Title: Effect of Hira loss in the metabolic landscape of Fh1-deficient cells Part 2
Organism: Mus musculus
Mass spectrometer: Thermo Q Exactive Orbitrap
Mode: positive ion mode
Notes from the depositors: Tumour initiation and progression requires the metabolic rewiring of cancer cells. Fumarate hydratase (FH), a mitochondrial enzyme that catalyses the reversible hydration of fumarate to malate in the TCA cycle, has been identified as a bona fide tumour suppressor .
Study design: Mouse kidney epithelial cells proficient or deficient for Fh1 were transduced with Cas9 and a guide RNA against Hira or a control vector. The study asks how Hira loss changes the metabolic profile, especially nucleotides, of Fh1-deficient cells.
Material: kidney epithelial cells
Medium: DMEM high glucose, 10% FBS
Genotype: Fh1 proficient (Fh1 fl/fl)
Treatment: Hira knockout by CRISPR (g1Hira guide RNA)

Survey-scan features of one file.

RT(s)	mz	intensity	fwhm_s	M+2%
82	361.270	5.0e5	15	-
82	311.186	4.9e5	5	-
82	394.353	4.6e5	13	-
82	399.247	4.3e5	14	-
82	308.207	4.2e5	8	-
82	392.186	3.5e5	9	-
82	227.201	3.1e5	10	-
82	328.212	3.0e5	6	-
82	432.368	2.6e5	13	-
82	368.264	2.6e5	9	-
82	209.096	2.6e5	15	-
83	329.153	1.1e6	15	-
83	562.344	1.1e6	16	-
83	395.243	9.6e5	14	-
83	219.174	9.2e5	16	-
83	518.318	8.8e5	14	-
83	736.432	8.2e5	13	-
83	500.322	7.1e5	13	-
83	379.248	6.8e5	14	-
83	780.458	5.9e5	11	-
83	429.248	5.6e5	11	-
83	377.233	5.2e5	9	-
83	249.206	4.8e5	11	-
83	413.253	4.0e5	11	-
83	550.387	3.7e5	11	-
83	368.316	3.6e5	9	-
83	430.280	3.5e5	13	-
83	264.144	3.0e5	5	-
84	310.222	8.5e5	10	-
84	502.294	6.8e5	13	-
84	546.356	5.6e5	14	-
84	277.128	5.4e5	8	-
84	650.439	5.4e5	15	-
84	105.034	5.2e5	13	-
84	272.185	4.7e5	5	-
84	205.086	4.7e5	10	-
84	526.293	4.1e5	14	-
84	376.190	4.1e5	13	-
84	275.258	3.5e5	9	-
84	231.159	3.4e5	6	-
84	652.411	3.3e5	14	-
84	437.403	3.0e5	15	-
85	252.181	8.7e5	9	-
85	326.254	8.7e5	10	-
85	343.169	7.8e5	18	-
85	419.240	6.8e5	15	-
85	235.190	6.6e5	9	-
85	608.387	5.9e5	16	-
85	273.185	5.9e5	15	-
85	107.049	5.2e5	13	-
85	702.539	5.1e5	9	-
85	508.376	4.9e5	13	-
85	277.180	4.7e5	15	-
85	250.165	3.8e5	8	-
85	249.185	3.5e5	13	-
85	225.148	3.5e5	9	-
85	824.484	2.6e5	10	-
87	359.149	8.0e5	11	-
87	183.078	7.7e5	8	-
87	288.253	7.4e5	13	-
87	249.170	7.2e5	8	-
87	496.304	6.1e5	11	-
87	228.196	5.8e5	13	-
87	255.159	5.4e5	9	-
87	480.309	5.0e5	13	-
87	480.345	4.4e5	10	-
87	221.138	4.1e5	8	-
87	131.107	3.8e5	15	-
87	413.324	3.8e5	20	-
87	452.278	3.8e5	11	-
87	568.340	3.5e5	10	-
87	118.065	3.4e5	14	-
87	428.301	3.3e5	10	-
87	158.154	2.9e5	19	-
87	247.154	2.8e5	8	-
87	198.185	2.7e5	9	-
87	123.117	2.5e5	14	-
88	520.333	1.1e6	13	-
88	224.186	1.1e6	9	-
88	482.360	9.8e5	11	-
88	564.359	7.7e5	14	-
88	482.324	5.9e5	14	-
88	544.340	5.3e5	13	-
88	187.096	5.1e5	9	-
88	268.212	4.7e5	6	-
88	438.297	4.1e5	11	-
88	195.138	3.2e5	10	-
88	183.138	3.0e5	20	-
88	216.159	1.8e5	6	-
89	237.170	9.4e5	8	-
89	149.060	6.3e5	14	-
89	345.185	6.1e5	18	-
89	211.133	4.3e5	8	-
89	115.075	4.1e5	10	-
89	466.329	4.0e5	13	-
89	153.091	3.6e5	10	-
89	205.144	3.3e5	176	-
90	468.308	9.3e5	10	-
90	226.180	6.5e5	8	-
90	208.154	6.1e5	5	-
90	244.190	5.9e5	6	-
90	145.134	5.8e5	6	-
90	272.258	3.5e5	8	-
90	167.107	3.3e5	14	-
90	172.169	2.7e5	6	-
90	171.102	2.3e5	14	-
92	384.223	8.1e5	5	-
92	183.102	7.1e5	8	-
92	175.133	5.5e5	9	-
92	135.102	5.0e5	44	-
92	199.112	4.8e5	6	-
92	158.118	3.8e5	6	-
92	172.133	3.5e5	8	-
92	327.201	3.2e5	5	-
92	180.102	3.0e5	10	-
92	155.107	3.0e5	13	-
92	109.101	2.8e5	21	-
92	217.107	2.7e5	53	-
93	314.180	1.0e6	5	-
93	146.118	9.8e5	6	-
93	256.131	8.9e5	4	-
93	231.170	6.3e5	4	-
93	204.105	5.2e5	10	-
93	313.176	4.6e5	10	-
93	133.086	4.5e5	10	-
93	182.139	4.1e5	4	-
93	188.128	3.9e5	5	-
93	256.165	3.4e5	8	-
93	164.074	3.2e5	5	-
93	89.060	3.0e5	14	-
93	207.123	2.4e5	6	-
93	156.138	2.3e5	10	-
93	132.102	2.1e5	16	-
93	107.070	2.0e5	21	-
94	190.053	1.0e6	5	-
94	228.123	1.0e6	6	-
94	163.062	9.5e5	5	-
94	145.032	7.6e5	5	-
94	164.054	6.7e5	4	-
94	209.102	5.6e5	5	-
94	192.069	5.4e5	6	-
94	174.112	5.3e5	8	-
94	422.184	5.3e5	4	-
94	170.117	4.9e5	6	-
94	203.048	4.4e5	5	-
94	182.048	4.0e5	5	-
94	260.185	3.8e5	8	-
94	219.080	2.9e5	5	-
94	246.133	2.3e5	13	-
94	156.102	2.3e5	8	-
94	261.121	2.3e5	9	-
94	122.096	1.4e5	14	-
95	246.170	9.9e5	8	-
95	109.059	4.4e5	8	-
95	167.086	3.7e5	5	-
95	410.184	2.9e5	5	-
97	212.083	5.1e5	10	-
97	189.123	3.5e5	10	-
97	158.081	3.4e5	19	-
97	142.086	2.7e5	16	-
97	524.216	2.5e5	9	-
97	245.149	2.0e5	10	-
97	210.112	1.8e5	8	-
97	219.134	1.7e5	6	-
97	172.110	1.5e5	16	-
98	160.043	9.6e5	10	-
98	210.079	7.9e5	9	-
98	176.037	5.8e5	10	-
98	311.179	5.3e5	25	-
98	168.123	5.1e5	14	-
98	154.086	3.2e5	11	-
98	186.124	2.9e5	25	-
98	367.336	2.8e5	16	-
98	308.091	2.2e5	25	-
98	157.097	2.1e5	33	-
98	612.555	1.4e5	20	-
98	288.225	1.4e5	116	-
98	439.211	1.4e5	16	-
98	101.107	1.1e5	19	-
99	148.043	9.7e5	9	-
99	212.087	7.3e5	29	-
99	136.112	5.2e5	18	-
99	271.074	3.6e5	9	-
99	298.274	3.3e5	23	-
99	386.378	2.8e5	11	-
99	126.091	2.1e5	10	-
99	365.320	1.8e5	13	-
99	171.105	1.5e5	19	-
99	212.075	1.3e5	10	-
99	272.107	1.2e5	16	-
100	88.076	6.9e5	13	-
100	172.097	5.2e5	16	-
100	202.107	4.9e5	11	-
100	100.022	4.2e5	6	-
100	215.139	3.8e5	14	-
100	100.076	3.7e5	51	-
100	160.097	3.1e5	21	-
100	212.109	2.5e5	15	-
100	158.096	2.2e5	14	-
100	184.097	2.0e5	11	-
